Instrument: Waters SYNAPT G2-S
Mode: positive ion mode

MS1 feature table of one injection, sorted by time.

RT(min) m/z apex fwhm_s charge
1.86 184.097 6.7e3 21 -
1.86 326.131 4.8e3 21 -
1.86 326.160 4.1e3 21 -
1.86 264.086 4.1e3 22 -
1.86 255.084 4.1e3 24 -
1.86 237.123 4.0e3 17 -
1.86 255.134 3.6e3 29 -
1.86 213.123 3.3e3 26 -
1.86 212.090 2.7e3 33 -
1.86 155.069 2.7e3 17 -
1.86 330.165 2.6e3 16 -
1.86 186.019 2.6e3 17 -
1.86 225.075 2.5e3 21 -
1.86 251.100 2.4e3 38 -
1.86 299.109 2.3e3 29 -
1.86 138.092 2.0e3 58 -
1.86 178.087 2.0e3 24 -
1.86 183.065 1.8e3 37 -
1.86 194.118 1.6e3 26 -
1.86 169.133 1.4e3 29 -
1.86 211.144 1.3e3 38 -
1.86 234.077 1.3e3 41 -
1.95 188.071 5.2e5 21 -
1.95 146.060 2.0e5 16 -
1.95 205.097 7.1e4 24 -
1.95 118.065 5.3e4 16 -
1.95 275.110 4.5e4 21 -
1.95 399.125 4.1e4 12 1
1.95 207.110 2.7e4 21 -
1.95 132.102 1.7e4 16 -
1.95 195.113 1.7e4 12 -
1.95 126.091 1.5e4 24 -
1.95 323.121 1.3e4 12 -
1.95 132.080 1.1e4 21 -
1.95 116.071 8.6e3 38 -
1.95 115.054 8.5e3 29 -
1.95 160.076 6.0e3 16 -
1.95 204.068 5.8e3 24 -
1.95 165.091 5.6e3 26 -
1.95 289.089 5.1e3 24 -
1.95 344.207 4.9e3 12 -
1.95 223.095 4.9e3 29 -
1.95 243.084 4.7e3 51 -
1.95 150.055 3.7e3 29 -
1.95 136.075 3.4e3 26 -
1.95 415.094 3.3e3 33 -
1.95 257.100 2.8e3 34 -
1.95 261.089 2.6e3 38 -
1.95 245.078 2.5e3 34 -
1.95 122.026 2.5e3 41 -
1.95 164.071 2.4e3 33 -
1.95 164.038 1.8e3 38 -
1.95 169.050 1.4e3 26 -
2.01 162.055 1.4e5 12 1
2.01 316.175 1.3e5 12 -
2.01 333.115 1.1e5 17 -
2.01 385.146 8.1e4 17 1
2.01 319.136 4.7e4 21 -
2.01 338.086 4.2e4 21 -
2.01 295.128 3.1e4 21 -
2.01 151.039 2.9e4 12 -
2.01 313.131 9.4e3 29 -
2.01 281.149 9.0e3 26 -
2.01 145.048 6.9e3 21 -
2.01 183.113 6.7e3 24 -
2.01 134.060 6.0e3 17 -
2.01 196.096 5.9e3 21 -
2.01 136.061 5.3e3 21 -
2.01 345.114 4.9e3 17 -
2.01 209.115 4.9e3 12 -
2.01 303.102 3.6e3 24 -
2.01 211.108 3.5e3 21 -
2.01 273.094 3.4e3 17 -
2.01 304.121 2.4e3 24 -
2.01 130.086 2.2e3 38 -
2.01 198.112 2.0e3 46 -
2.01 238.106 2.0e3 21 -
2.01 345.152 2.0e3 24 -
2.01 199.096 1.9e3 62 -
2.01 236.092 1.8e3 33 -
2.01 194.081 1.8e3 24 -
2.01 161.060 1.4e3 21 -
2.07 377.142 3.2e5 16 -
2.07 244.155 2.6e5 21 -
2.07 288.180 7.1e4 21 -
2.07 318.191 6.2e4 21 -
2.07 211.058 4.1e4 12 -
2.07 287.110 2.1e4 12 -
2.07 317.120 1.9e4 16 -
2.07 346.222 1.7e4 12 1
2.07 197.128 9.2e3 24 -
2.07 391.156 7.8e3 17 -
2.07 362.084 6.9e3 21 -
2.07 403.156 5.0e3 24 -
2.07 272.093 4.4e3 12 -
2.07 425.141 3.9e3 26 -
2.07 327.142 3.9e3 16 -
2.07 252.085 3.6e3 24 -
2.07 103.039 3.4e3 12 -
2.07 356.167 2.9e3 29 -
2.07 125.060 2.7e3 21 -
2.07 165.055 2.7e3 33 -
2.07 167.070 2.2e3 29 -
2.07 227.139 1.5e3 24 -
2.15 395.094 5.8e4 21 1
2.15 340.175 5.3e4 21 1
2.15 219.062 1.7e4 17 -
2.15 263.139 1.6e4 17 -
2.15 137.060 1.3e4 17 -
2.15 179.070 1.0e4 17 -
2.15 263.102 9.7e3 17 -
2.15 192.065 8.8e3 26 -
2.15 381.114 8.2e3 17 -
2.15 225.073 8.1e3 14 -
2.15 342.189 7.7e3 14 -
2.15 290.195 4.4e3 24 -
2.15 152.070 2.9e3 34 -
2.15 149.060 2.8e3 62 -
2.15 119.086 2.2e3 82 -
2.15 133.064 1.8e3 45 -
2.15 174.055 1.7e3 67 -
2.15 276.085 1.5e3 45 -
2.15 167.107 1.4e3 63 -
2.15 469.203 1.3e3 50 -
2.21 330.190 2.2e5 12 -
2.21 207.064 9.8e3 38 -
2.21 439.156 9.2e3 29 -
2.21 397.108 8.3e3 17 -
2.21 147.044 7.5e3 22 -
2.21 203.081 7.4e3 14 -
2.21 255.102 7.0e3 21 -
2.21 379.099 6.6e3 26 -
2.21 387.160 6.5e3 29 -
2.21 320.117 5.7e3 26 -
2.21 199.022 5.4e3 43 -
2.21 133.086 5.3e3 17 -
2.21 133.101 4.8e3 17 -
2.21 177.112 4.8e3 17 -
2.21 181.085 4.2e3 21 -
2.21 253.106 3.8e3 22 -
2.21 340.102 3.7e3 24 -
2.21 163.075 3.1e3 26 -
2.21 135.080 2.7e3 26 -
2.21 359.131 2.6e3 29 -
2.21 311.146 2.6e3 41 -
2.21 156.102 2.3e3 38 -
2.21 441.139 2.2e3 21 -
2.21 169.085 1.7e3 38 -
2.21 193.085 1.7e3 50 -
2.21 107.086 1.6e3 75 -
2.21 161.096 1.5e3 53 -
2.29 130.050 1.6e6 14 1
2.29 136.076 2.0e5 14 -
2.29 129.066 2.0e5 14 -
2.29 147.077 1.1e5 17 -
2.29 118.065 6.4e4 14 1
2.29 300.180 1.5e4 17 -
2.29 267.122 1.4e4 17 1
2.29 304.211 5.4e3 29 -
2.35 243.133 5.2e4 21 -
2.35 105.033 4.8e4 14 -
2.35 467.186 1.2e4 21 -
2.35 229.105 1.2e4 26 -
2.35 123.044 1.2e4 14 -
2.35 258.170 9.5e3 16 -
2.35 251.139 6.4e3 29 -
2.35 180.065 5.6e3 14 -
2.35 148.112 5.3e3 21 -
2.35 326.195 4.8e3 21 -
2.35 183.101 3.7e3 21 -
2.35 301.115 3.7e3 49 -
2.35 145.029 3.6e3 26 -
2.35 441.172 2.5e3 46 -
2.35 137.096 1.9e3 58 -
2.44 130.066 1.8e5 16 1
2.44 285.132 6.7e4 21 -
2.44 283.116 3.3e4 21 1
2.44 158.061 3.3e4 26 -
2.44 431.221 1.6e4 29 -
2.44 177.055 1.6e4 17 -
2.44 316.213 1.4e4 16 -
2.44 425.178 5.6e3 33 1
2.44 274.069 4.7e3 21 -
2.44 318.228 4.2e3 12 -
2.49 302.197 9.1e4 17 1
2.49 367.138 7.4e3 12 -
2.49 350.088 4.9e3 21 -
2.49 479.152 3.4e3 34 -
2.49 283.153 1.1e3 24 -
2.55 260.187 3.8e4 12 -
2.55 135.045 2.7e4 29 -
2.55 239.090 1.9e4 12 -
2.55 146.061 1.3e4 16 -
2.55 411.163 1.3e4 20 -
2.55 225.111 1.0e4 21 1
2.55 371.133 5.5e3 16 -
2.55 269.137 3.6e3 29 -
2.55 196.096 3.1e3 29 -
2.55 235.132 3.0e3 12 -
2.55 309.131 2.9e3 38 -
